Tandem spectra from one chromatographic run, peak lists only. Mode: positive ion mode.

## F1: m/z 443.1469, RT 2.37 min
**above 25% of base peak** 233.069
**5-25%** 437.262	340.234	301.070	252.925	251.098	250.122	235.081	234.071	233.022	230.115	229.130	172.113	167.084	130.105	127.085	115.085	53.043

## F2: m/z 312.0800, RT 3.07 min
**above 25% of base peak** 267.082	253.063	252.059
**5-25%** 312.079	269.089	253.111	238.042	220.080	218.952	194.094	174.004	161.067	155.008	153.047	149.067	147.074	129.100	105.038

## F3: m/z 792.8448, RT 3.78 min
**above 25% of base peak** 229.154
**5-25%** 683.956	659.394	641.731	569.157	559.235	556.923	556.249	468.935	431.107	407.229	360.132	268.121	234.103	230.160	218.122	217.124	159.090

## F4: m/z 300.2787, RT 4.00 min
**above 25% of base peak** 209.149	140.143
**5-25%** 284.176	275.202	264.741	263.736	262.195	255.143	235.168	217.021	199.005	188.154	171.126	163.079	158.022	141.146	122.104	81.870

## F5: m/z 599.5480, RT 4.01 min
**above 25% of base peak** 599.552
**5-25%** 594.240	552.257	529.907	505.249	460.465	460.426	439.264	430.930	429.182	349.068	342.875	310.889	265.161	263.087	227.170	140.142	116.070

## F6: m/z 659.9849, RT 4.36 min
**above 25% of base peak** 437.193
**5-25%** 587.966	482.973	476.121	449.218	438.239	438.192	435.182	433.401	337.110	327.893	314.129	261.111	247.048	227.127	193.005	181.056	126.074

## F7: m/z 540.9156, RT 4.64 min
**above 25% of base peak** 540.911	381.031	380.038	379.030	354.947	352.948	210.068	200.960	153.001
**5-25%** 538.911	434.917	404.986	382.036	355.952	353.953	251.098	176.071	157.101

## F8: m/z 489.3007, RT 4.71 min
**above 25% of base peak** 489.301	470.288
**5-25%** 487.351	431.287	415.277	413.303	413.268	411.238	396.265	353.232	328.977	319.095	305.748	273.104	235.062	195.123	160.093	119.087

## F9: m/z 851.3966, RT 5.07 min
**above 25% of base peak** 437.193
**5-25%** 809.029	808.508	692.075	584.790	547.028	451.162	441.154	440.990	440.220	438.195	436.975	436.174	383.817	259.095	239.167	217.071	135.079

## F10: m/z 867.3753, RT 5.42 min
**above 25% of base peak** 454.171	453.170	437.193
**5-25%** 841.876	590.191	537.110	457.241	453.314	453.229	439.189	429.281	416.203	409.382	396.075	304.238	298.286	157.091	147.112

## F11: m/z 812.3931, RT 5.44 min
**above 25% of base peak** 417.161	303.229
**5-25%** 437.190	436.178	435.172	418.163	401.192	337.201	304.235	299.275	298.271	263.237	184.069
**below 5%** 537.109	438.198	321.241	319.198	316.284

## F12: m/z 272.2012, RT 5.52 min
**above 25% of base peak** 272.201	270.187	184.075	172.075	159.068
**5-25%** 243.918	209.152	186.088	185.080	173.077	168.952	162.055	160.074	154.997	137.077	118.920	98.989	97.992

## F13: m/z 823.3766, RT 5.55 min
**above 25% of base peak** 438.195	437.194
**5-25%** 724.302	616.106	435.991	416.203	409.177	407.183	407.117	401.063	339.160	325.252	275.082	267.142	159.088	155.077	120.087	119.085

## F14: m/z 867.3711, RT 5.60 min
**above 25% of base peak** 453.168
**5-25%** 455.169	454.172
**below 5%** 456.163	437.195

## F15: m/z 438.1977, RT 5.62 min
**above 25% of base peak** 438.197	303.122
**5-25%** 408.213	356.223	337.175	309.216	304.122	303.929	296.946	254.200	243.103	231.057	210.148	200.105	194.189	182.101	121.093	119.085

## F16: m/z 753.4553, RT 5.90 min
**above 25% of base peak** 437.194	339.250
**5-25%** 439.402	438.196	341.252	340.253	337.102	240.096	189.177	184.079
**below 5%** 439.201	361.251	317.269	281.265	169.096	169.065	142.948	136.118

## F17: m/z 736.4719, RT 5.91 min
**above 25% of base peak** 438.199	437.194	184.074
**5-25%** 734.562	557.529	453.174	423.204	362.248	358.734	339.256	324.275	323.264	322.271	321.243	320.225	319.225	276.264	185.067

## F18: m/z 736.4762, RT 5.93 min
**above 25% of base peak** 438.197	437.193	184.072
**5-25%** 545.296	533.404	454.153	453.163	435.195	339.252	333.176	321.241	303.121	287.241	259.223	219.103	173.114	133.072	117.089

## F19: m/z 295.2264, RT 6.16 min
**above 25% of base peak** 172.077	159.068
**5-25%** 228.135	226.894	213.124	201.122	198.090	195.134	186.088	185.808	184.076	173.085	172.959	158.058	132.081	130.062	117.072	109.069

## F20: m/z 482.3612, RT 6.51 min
**above 25% of base peak** 184.074	125.000	104.108
**5-25%** 482.355	450.205	419.206	349.224	344.235	339.285	317.209	242.285	241.080	227.192	185.074	181.032	173.017	151.115	105.111

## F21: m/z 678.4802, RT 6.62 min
**above 25% of base peak** 292.236	291.227	247.204	239.094	184.073	165.088	133.085
**5-25%** 335.260	335.117	323.223	294.264	253.137	250.182	212.156	177.114	171.139	153.130	134.085

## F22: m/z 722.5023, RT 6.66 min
**above 25% of base peak** 666.485	291.232	221.136	195.126	184.073	177.114	133.085
**5-25%** 578.526	547.047	543.474	409.157	335.282	301.140	292.234	273.219	247.211	211.131	165.090

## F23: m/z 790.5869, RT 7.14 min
**above 25% of base peak** 184.073
**5-25%** 315.288	271.266	185.077	177.114	133.086
**below 5%** 790.588	788.674	788.617	773.563	659.430	605.549	272.749	265.159	221.137	179.126	125.000	117.091

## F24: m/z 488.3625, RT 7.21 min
**above 25% of base peak** 488.364	183.042
**5-25%** 480.377	474.120	444.269	404.403	356.216	301.156	284.827	282.914	264.889	229.005	225.773	215.083	179.144	165.114	165.033	117.011

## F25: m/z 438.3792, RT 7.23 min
**above 25% of base peak** 239.150	133.087
**5-25%** 436.365	339.296	337.200	248.174	240.151	195.121	178.118	177.114	159.018	151.099	138.103	134.088	123.088	121.068	117.014	109.111

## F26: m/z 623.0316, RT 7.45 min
**above 25% of base peak** 623.034	540.002	477.994	271.227	184.070
**5-25%** 608.855	558.004	493.262	478.084	365.242	338.275	311.945	297.244	168.100	167.078	133.090	124.082	102.071

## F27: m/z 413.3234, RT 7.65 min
**above 25% of base peak** 413.322
**5-25%** 363.145	354.126	352.247	343.195	332.208	299.283	298.272	295.201	277.137	268.085	239.994	216.980	205.116	184.075	139.112	125.132	125.023

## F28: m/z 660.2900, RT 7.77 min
**above 25% of base peak** 660.290	520.506	502.495	380.284
**5-25%** 658.512	584.249	521.507	520.577	503.501	384.187	371.277	366.166	345.268	333.235	301.144	264.270	248.211	184.073

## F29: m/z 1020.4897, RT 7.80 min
**above 25% of base peak** 661.304	660.285	659.289
**5-25%** 677.311	662.294	659.402	638.304	553.261	385.244	385.189	384.304	384.192	381.205	380.278	379.284	365.303	345.241	256.064

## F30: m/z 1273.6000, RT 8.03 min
**above 25% of base peak** 639.312	638.304	637.300
**5-25%** 782.562	759.667	756.531	754.684	717.237	676.243	673.253	659.273	639.940	639.513	639.407	637.102	336.161	269.128	184.075

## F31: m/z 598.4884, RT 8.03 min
**above 25% of base peak** 177.109	133.085
**5-25%** 596.392	457.411	425.250	373.236	299.293	283.181	255.266	241.141	221.143	211.240	161.130	155.179	117.088	113.131	109.029	101.061

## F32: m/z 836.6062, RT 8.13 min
**above 25% of base peak** 184.074
**5-25%** 836.613	818.575	718.516	575.501	555.353	554.260	553.257	377.991	270.934	250.201	204.089	185.076	181.094	157.136	146.980	144.067	119.087

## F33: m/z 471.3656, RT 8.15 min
**above 25% of base peak** 471.367
**5-25%** 469.448	469.418	469.323	443.306	434.204	347.232	335.164	297.206	215.128	215.090	210.166	191.101	164.927	151.098	132.101	125.067	105.075

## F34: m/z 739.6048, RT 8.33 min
**above 25% of base peak** 382.301	381.297
**5-25%** 383.302	381.359	185.076	184.073
**below 5%** 682.475	603.533	601.519	600.530	458.134	385.174	384.861	384.436	379.383	216.146	215.989	146.983

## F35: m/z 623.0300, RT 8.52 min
**above 25% of base peak** 623.034	559.013	540.048	540.000	478.236	477.995	476.377	279.192	264.270	235.147	186.085	184.074	169.070	168.072	144.977	143.104	126.050	109.031

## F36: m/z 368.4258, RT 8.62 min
**above 25% of base peak** 368.426
**5-25%** 322.355	306.847	288.849	278.120	257.293	256.258	245.158	217.100	213.115	203.151	157.099	153.120	138.133	127.073	124.115	114.089	109.101

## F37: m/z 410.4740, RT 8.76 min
**above 25% of base peak** 410.473
**5-25%** 265.277	264.269	245.230	242.284	195.134	184.072	175.151	173.132	167.827	150.130	137.135	135.122	130.064	129.109	125.103	121.113	71.042

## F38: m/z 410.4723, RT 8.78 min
**above 25% of base peak** 410.472
**5-25%** 406.159	380.926	377.330	366.410	365.372	357.252	357.185	350.272	339.219	309.206	298.218	265.261	242.291	226.254	187.219	184.070	170.096

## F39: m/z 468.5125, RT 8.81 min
**above 25% of base peak** 468.511
**5-25%** 455.148	450.501	450.472	357.079	341.320	284.297	268.313	259.104	257.229	254.291	244.263	241.262	240.102	237.102	155.104	111.938	109.101

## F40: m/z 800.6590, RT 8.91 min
**above 25% of base peak** 184.074
**5-25%** 798.541	797.555	620.597	605.603	603.587	602.581	591.592	265.269	264.267
**below 5%** 783.657	782.638	478.358	282.276	212.242	185.075	157.104	104.110

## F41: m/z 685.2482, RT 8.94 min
**above 25% of base peak** 685.247
**5-25%** 643.293	505.195	498.129	414.271	370.197	369.249	347.298	297.237	294.211	279.065	247.244	211.103	201.124	184.074	163.150	143.090	119.087

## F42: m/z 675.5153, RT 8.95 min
**above 25% of base peak** 675.517	184.077
**5-25%** 571.502	495.312	419.380	376.361	367.190	325.274	307.216	306.314	264.271	252.245	232.121	208.107	191.093	186.122	119.083	110.140

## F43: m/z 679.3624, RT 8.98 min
**above 25% of base peak** 621.308	565.246	510.184	509.187	335.177	279.115	271.208
**5-25%** 676.508	643.292	622.309	566.252	453.122	336.187	243.171	223.050	215.141	184.073	149.027

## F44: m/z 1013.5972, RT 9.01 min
**above 25% of base peak** 643.292	394.302	393.297
**5-25%** 644.300	392.277	391.309	391.288	389.343	279.156
**below 5%** 645.303	643.460	622.317	571.393	395.305	394.240	393.208	276.125	149.023

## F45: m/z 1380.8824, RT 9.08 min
**above 25% of base peak** 761.592	760.684	760.585	759.570	758.573
**5-25%** 1314.894	1291.237	1240.826	900.484	766.476	763.603	762.582	759.481	759.043	691.672	185.077	184.070	139.098

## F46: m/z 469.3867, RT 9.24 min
**above 25% of base peak** 469.386
**5-25%** 327.305	326.304	254.285
**below 5%** 466.496	451.505	451.124	450.499	398.877	328.329	318.722	240.271	196.119	163.105	148.934	130.121	127.150	115.072

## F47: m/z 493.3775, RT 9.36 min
**above 25% of base peak** 451.331	433.320	405.328
**5-25%** 493.373	491.396	478.538	453.341	452.334	434.326	406.328	399.322	321.057	273.778	254.289	221.883	149.129	127.116	95.082

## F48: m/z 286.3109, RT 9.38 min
**above 25% of base peak** 244.086	200.111	188.068	186.090	186.054	176.069	175.063	174.071	109.102
**5-25%** 266.285	190.092	187.056	176.110	170.109	146.058	133.081	111.081	105.069

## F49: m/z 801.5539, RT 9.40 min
**above 25% of base peak** 219.175	184.074
**5-25%** 602.589	264.268	220.178	185.077
**below 5%** 799.533	620.596	590.581	449.392	438.494	219.224	209.053	203.144	125.000

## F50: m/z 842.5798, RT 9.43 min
**above 25% of base peak** 219.174	184.075
**5-25%** 780.597	724.160	632.571	565.509	564.672	526.385	505.344	376.119	291.148	271.259	220.179	219.215	184.988	108.085	101.896	73.045

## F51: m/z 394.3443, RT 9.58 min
**above 25% of base peak** 394.350
**5-25%** 310.963	308.249	280.299	222.141	186.082	185.082	184.081	149.028	148.072	144.134	137.131	134.096	130.071	123.119	113.059	97.104	95.086

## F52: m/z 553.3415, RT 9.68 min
**above 25% of base peak** 498.283	497.281
**5-25%** 551.631	550.620	515.291	499.283	498.414	497.362	442.216	441.218
**below 5%** 534.611	516.288	441.276	416.362	364.170	296.329	235.047	148.122

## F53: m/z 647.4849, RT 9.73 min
**above 25% of base peak** 647.486
**5-25%** 645.460	644.596	628.492	503.361	493.095	489.354	363.307	336.233	335.219	282.286	233.061	221.093	214.246	189.109	167.104	151.098	150.135

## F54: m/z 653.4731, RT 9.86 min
**above 25% of base peak** 653.476	286.307	282.278	264.270
**5-25%** 470.362	288.197	283.282	265.277	264.324	252.266	243.211	239.195	184.985	176.082	172.078	165.170	144.065	110.922

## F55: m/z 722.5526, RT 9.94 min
**above 25% of base peak** 722.553	577.525	466.533	184.072
**5-25%** 606.554	605.608	483.550	467.560	369.353	306.297	243.121	242.297	221.232	210.122	181.078	149.133	148.021	135.116

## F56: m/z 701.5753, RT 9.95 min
**above 25% of base peak** 264.269	184.074
**5-25%** 699.534	698.494	682.565	520.507	502.495	467.529	466.532	339.289	299.063	284.267	282.278	265.271	260.158	252.266	238.255	95.089

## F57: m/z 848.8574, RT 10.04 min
**above 25% of base peak** 467.536	466.534
**5-25%** 783.552	782.570	780.557	623.818	480.514	468.535	377.303	369.265	368.391	366.989	356.869	355.279	343.218	286.308	184.074	133.086

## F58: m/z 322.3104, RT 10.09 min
**above 25% of base peak** 322.310
**5-25%** 293.799	284.116	279.146	275.198	265.154	247.170	235.974	223.173	198.107	191.082	156.029	151.108	127.074	121.100	110.062	108.085	97.051

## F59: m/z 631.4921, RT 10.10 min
**above 25% of base peak** 631.488	629.477
**5-25%** 629.577	628.565	538.374	481.276	436.403	428.348	355.070	325.257	294.216	277.227	264.273	252.170	204.070	162.132	151.106	124.088

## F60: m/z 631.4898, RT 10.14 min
**above 25% of base peak** 631.489	629.472
**5-25%** 629.589	628.589	477.416	467.526	375.245	327.203	320.240	319.226	314.272	309.276	270.297	264.191	159.101	158.966	107.071	104.109

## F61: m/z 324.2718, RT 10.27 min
**above 25% of base peak** 324.273
**5-25%** 225.158	221.235	121.109	114.038	112.022	99.014
**below 5%** 322.253	309.108	304.131	264.272	251.180	185.086	142.070	141.060	114.144	113.032	107.083

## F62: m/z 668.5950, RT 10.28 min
**above 25% of base peak** 668.600	385.343
**5-25%** 666.942	666.465	601.575	532.437	426.467	386.363	370.260	341.314	330.324	327.199	322.356	283.206	221.141	171.062	125.110	111.115

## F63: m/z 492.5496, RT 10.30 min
**above 25% of base peak** 492.550
**5-25%** 490.536	351.263	297.357	284.304	270.313	269.164	264.275	256.049	255.292	214.182	153.081	153.032	124.096	110.072	108.110	97.063	96.924

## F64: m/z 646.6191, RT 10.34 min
**above 25% of base peak** 646.628	264.266	252.272
**5-25%** 644.617	628.600	465.439	414.385	325.310	282.278	281.279	265.272	263.266	262.254	155.067	148.982	141.173	133.099	123.119

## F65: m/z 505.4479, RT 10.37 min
**above 25% of base peak** 503.521	502.429	490.530	472.390	458.449	312.679	302.994	299.149	295.314	284.292	275.089	260.181	173.019	152.119	149.028	124.090	97.079	76.107

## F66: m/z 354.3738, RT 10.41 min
**above 25% of base peak** 354.376
**5-25%** 352.237	336.361	300.317	299.322	298.317	295.114	285.296	267.117	238.252	221.191	214.101	148.099	147.120	126.128	102.096	98.099	97.107

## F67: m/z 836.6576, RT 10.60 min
**above 25% of base peak** 836.659	483.531	482.527	184.071	158.965
**5-25%** 782.561	576.513	566.941	566.572	511.565	308.302	301.105	239.136	216.928	214.158	209.127	137.133	137.101

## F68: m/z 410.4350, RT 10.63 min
**above 25% of base peak** 410.438
**5-25%** 393.351	382.654	324.257	321.154	312.330	285.300	280.296	252.284	187.190	186.183	159.121	156.139	130.128	123.119	112.110	109.102	102.093

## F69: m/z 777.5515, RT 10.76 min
**above 25% of base peak** 777.544	510.564	495.569	494.563	483.542	482.529	413.334
**5-25%** 774.651	774.608	721.477	682.571	512.568	480.549	359.224	337.282	315.275	223.060	146.988

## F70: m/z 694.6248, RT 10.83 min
**above 25% of base peak** 694.626	494.561	483.530	482.528
**5-25%** 692.707	692.605	538.601	514.508	511.571	495.566	375.251	335.156	309.274	306.182	305.254	259.168	228.096	144.098

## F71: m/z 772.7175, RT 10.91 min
**above 25% of base peak** 495.568	494.567
**5-25%** 770.705	770.684	769.675	769.587	585.583	510.665	494.666	492.392	289.113	281.241	259.085	237.102	194.993	184.071	166.009	146.003

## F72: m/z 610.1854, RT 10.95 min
**above 25% of base peak** 418.992	356.071	355.070	299.061	285.011	239.096	167.057
**5-25%** 573.504	495.561	419.997	417.035	357.069	344.973	300.061	295.113	287.016	281.052	225.045

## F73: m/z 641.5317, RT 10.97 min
**above 25% of base peak** 641.533
**5-25%** 639.530	638.495	562.656	511.568	442.419	342.864	341.331	327.277	317.173	294.263	218.121	161.085	135.118	135.074	120.991	109.077	98.990

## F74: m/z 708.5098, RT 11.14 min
**above 25% of base peak** 664.456	663.453	608.396	607.393	552.329	551.325	495.267
**5-25%** 705.653	665.460	645.570	641.530	640.499	639.498	609.397	551.456	511.558	496.272	260.164

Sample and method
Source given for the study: Pseudomonas aeruginosa group
Acquired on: maXis
This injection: setting: pH 8; health: cystic fibrosis; material: sputum culture in artificial CF medium
Project: WinCF pH Experiments
Accession: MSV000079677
